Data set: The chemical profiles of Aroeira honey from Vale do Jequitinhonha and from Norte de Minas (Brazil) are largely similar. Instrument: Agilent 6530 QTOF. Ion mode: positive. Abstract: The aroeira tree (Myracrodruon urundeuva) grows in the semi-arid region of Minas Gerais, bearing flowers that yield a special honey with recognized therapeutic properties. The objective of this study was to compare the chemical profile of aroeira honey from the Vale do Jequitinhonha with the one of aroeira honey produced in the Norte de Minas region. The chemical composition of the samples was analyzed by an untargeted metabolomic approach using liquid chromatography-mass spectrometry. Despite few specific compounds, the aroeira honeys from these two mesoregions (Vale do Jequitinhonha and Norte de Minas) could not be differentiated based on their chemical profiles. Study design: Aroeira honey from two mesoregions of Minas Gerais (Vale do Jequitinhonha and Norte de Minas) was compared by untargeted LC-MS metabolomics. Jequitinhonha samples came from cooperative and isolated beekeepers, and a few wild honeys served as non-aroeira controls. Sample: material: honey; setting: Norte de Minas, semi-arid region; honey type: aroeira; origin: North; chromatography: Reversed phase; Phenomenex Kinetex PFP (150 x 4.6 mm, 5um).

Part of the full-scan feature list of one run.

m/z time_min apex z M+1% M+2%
321.114 3.03 1.4e3 - - -
127.073 3.03 1.4e3 - - -
511.157 3.04 1.2e3 - - -
273.183 3.04 1.1e3 - - -
130.992 3.05 2.1e3 - - -
511.163 3.05 1.2e3 - - -
140.985 3.06 1.6e3 - - -
292.140 3.06 1.5e3 - - -
202.107 3.06 1.2e3 - - -
172.097 3.06 2.9e3 - - -
302.086 3.06 1.4e3 - - -
205.060 3.06 1.3e3 - - -
239.016 3.06 1.2e3 - - -
141.004 3.06 1.2e3 - - -
294.110 3.06 1.2e3 - - -
144.066 3.07 3.1e3 - - -
316.994 3.07 2.7e3 - - -
180.975 3.07 1.8e3 - - -
305.083 3.07 1.6e3 - - -
179.071 3.07 1.2e3 - - -
123.046 3.07 1.2e3 - - -
141.959 3.07 1.1e3 - - -
394.171 3.08 2.2e3 - - -
241.023 3.08 1.2e3 - - -
122.972 3.08 1.1e3 - - -
124.040 3.09 3.6e3 - - -
241.944 3.09 2.0e3 - - -
314.086 3.10 1.4e3 - - -
479.055 3.10 1.0e3 - - -
407.116 3.11 3.4e3 - - -
140.987 3.11 2.2e3 - - -
246.069 3.11 1.4e3 - - -
263.059 3.11 1.3e3 - - -
114.057 3.11 1.2e3 - - -
144.981 3.11 1.6e3 - - -
393.101 3.11 1.6e3 - - -
298.116 3.12 1.4e3 - - -
174.113 3.12 1.2e3 - - -
189.013 3.12 1.2e3 - - -
332.136 3.12 1.1e3 - - -
128.107 3.12 9.9e2 - - -
245.121 3.13 2.3e3 - - -
198.112 3.13 1.7e3 - - -
160.096 3.13 1.1e3 - - -
142.087 3.13 1.0e3 - - -
113.022 3.13 1.0e3 - - -
125.072 3.14 2.9e3 - - -
161.065 3.14 2.5e3 - - -
100.933 3.14 1.8e3 - - -
246.135 3.14 1.1e3 - - -
240.943 3.15 2.3e3 - - -
254.996 3.15 1.8e3 - - -
155.017 3.15 1.6e3 - - -
156.104 3.15 1.2e3 - - -
141.007 3.15 9.6e2 - - -
122.097 3.16 2.1e3 - - -
305.086 3.16 1.3e3 - - -
145.007 3.16 1.3e3 - - -
353.303 3.16 1.3e3 - - -
125.928 3.16 1.2e3 - - -
174.969 3.16 1.4e3 - - -
167.032 3.16 1.3e3 - - -
109.102 3.16 1.2e3 - - -
281.070 3.16 1.2e3 - - -
149.064 3.16 1.1e3 - - -
120.956 3.16 1.1e3 - - -
112.994 3.16 1.1e3 - - -
315.156 3.16 1.0e3 - - -
244.942 3.17 1.7e3 - - -
235.138 3.17 1.0e3 - - -
124.039 3.18 3.0e3 - - -
329.172 3.18 1.5e3 - - -
114.092 3.18 1.4e3 - - -
236.150 3.19 4.2e3 - - -
122.967 3.19 1.9e3 - - -
159.024 3.19 1.1e3 - - -
414.270 3.20 2.4e3 - - -
107.069 3.21 1.1e3 - - -
105.070 3.21 1.0e3 - - -
391.284 3.22 2.5e3 - - -
245.119 3.22 1.1e3 - - -
250.087 3.22 1.0e3 - - -
162.075 3.23 1.4e3 - - -
381.085 3.24 1.5e3 - - -
298.106 3.24 9.8e2 - - -
219.047 3.25 1.6e3 - - -
185.042 3.25 1.4e3 - - -
126.969 3.25 1.1e3 - - -
241.024 3.25 1.0e3 - - -
174.991 3.26 1.5e3 - - -
156.102 3.27 1.1e3 - - -
142.994 3.27 1.0e3 - - -
415.080 3.27 1.0e3 - - -
381.145 3.29 2.8e3 - - -
152.903 3.29 1.4e3 - - -
243.940 3.29 1.0e3 - - -
167.034 3.31 1.3e3 - - -
252.959 3.31 1.0e3 - - -
261.095 3.32 3.4e3 - - -
240.941 3.32 2.1e3 - - -
259.080 3.33 2.5e3 - - -
142.086 3.33 1.4e3 - - -
172.097 3.34 2.8e3 - - -
464.372 3.34 2.5e3 - - -
122.967 3.34 1.6e3 - - -
149.063 3.34 1.6e3 - - -
217.068 3.34 1.4e3 - - -
122.097 3.35 2.7e3 - - -
161.061 3.35 2.1e3 - - -
109.944 3.35 2.1e3 - - -
126.091 3.35 1.6e3 - - -
105.036 3.35 1.1e3 - - -
424.181 3.36 2.2e3 - - -
125.024 3.36 1.2e3 - - -
169.008 3.36 1.2e3 - - -
142.946 3.36 9.5e2 - - -
422.164 3.37 1.1e3 - - -
112.992 3.37 9.8e2 - - -
200.128 3.38 3.8e3 - - -
312.114 3.38 3.1e3 - - -
344.135 3.38 2.5e3 - - -
130.087 3.38 2.3e3 - - -
331.102 3.38 1.8e3 - - -
144.066 3.38 1.7e3 - - -
123.043 3.38 1.7e3 - - -
361.111 3.38 1.5e3 - - -
286.092 3.38 1.1e3 - - -
210.076 3.38 9.9e2 - - -
150.091 3.38 9.9e2 - - -
347.096 3.38 4.4e3 - - -
399.140 3.38 4.4e3 - - -
303.070 3.38 4.2e3 1 16 -
324.156 3.38 3.6e3 - - -
182.082 3.38 3.4e3 - - -
231.085 3.38 3.3e3 - - -
226.072 3.38 3.3e3 - - -
437.128 3.38 3.2e3 - - -
333.116 3.38 2.5e3 1 28 -
114.056 3.38 2.4e3 - - -
180.067 3.38 2.2e3 - - -
380.194 3.38 2.1e3 - - -
405.127 3.38 1.9e3 - - -
296.075 3.38 1.8e3 - - -
128.107 3.38 1.6e3 - - -
290.159 3.38 1.6e3 - - -
509.150 3.38 1.6e3 - - -
141.958 3.38 1.5e3 - - -
150.068 3.38 1.4e3 - - -
491.139 3.38 1.4e3 - - -
142.050 3.38 1.3e3 - - -
342.153 3.38 1.3e3 - - -
123.047 3.38 1.2e3 - - -
394.167 3.38 1.0e3 - - -
160.133 3.39 2.3e3 - - -
276.093 3.39 2.1e3 - - -
158.118 3.39 2.0e3 - - -
107.051 3.39 1.8e3 - - -
303.108 3.39 1.4e3 - - -
317.085 3.39 1.2e3 - - -
126.058 3.39 1.1e3 - - -
125.928 3.39 9.8e2 - - -
275.074 3.40 1.8e3 - - -
398.154 3.40 1.6e3 - - -
158.155 3.40 1.5e3 - - -
159.067 3.40 1.1e3 - - -
174.992 3.41 1.7e3 - - -
102.128 3.42 1.2e3 - - -
219.048 3.42 1.1e3 - - -
366.110 3.43 1.4e3 - - -
204.057 3.46 1.7e3 - - -
100.957 3.46 1.6e3 - - -
149.062 3.46 1.4e3 - - -
232.133 3.47 2.9e3 1 22 -
122.097 3.47 1.8e3 - - -
315.156 3.47 1.4e3 1 34 -
116.071 3.48 3.8e3 - - -
106.972 3.48 1.0e3 - - -
134.061 3.49 1.1e3 - - -
112.991 3.49 1.0e3 - - -
241.942 3.51 2.2e3 - - -
216.121 3.51 1.4e3 - - -
234.147 3.51 1.1e3 - - -
179.072 3.51 1.0e3 - - -
254.994 3.53 1.5e3 - - -
126.949 3.53 1.4e3 - - -
316.997 3.53 1.4e3 - - -
145.009 3.53 1.3e3 - - -
126.968 3.53 1.0e3 - - -
127.071 3.54 1.0e3 - - -
105.035 3.54 9.9e2 - - -
193.932 3.54 1.0e3 - - -
110.009 3.55 1.5e3 - - -
198.931 3.55 1.1e3 - - -
156.925 3.55 1.0e3 - - -
200.131 3.55 9.6e2 - - -
111.044 3.56 1.4e3 - - -
441.298 3.56 1.3e3 - - -
250.086 3.56 1.1e3 - - -
136.063 3.56 1.0e3 - - -
143.033 3.56 9.6e2 - - -
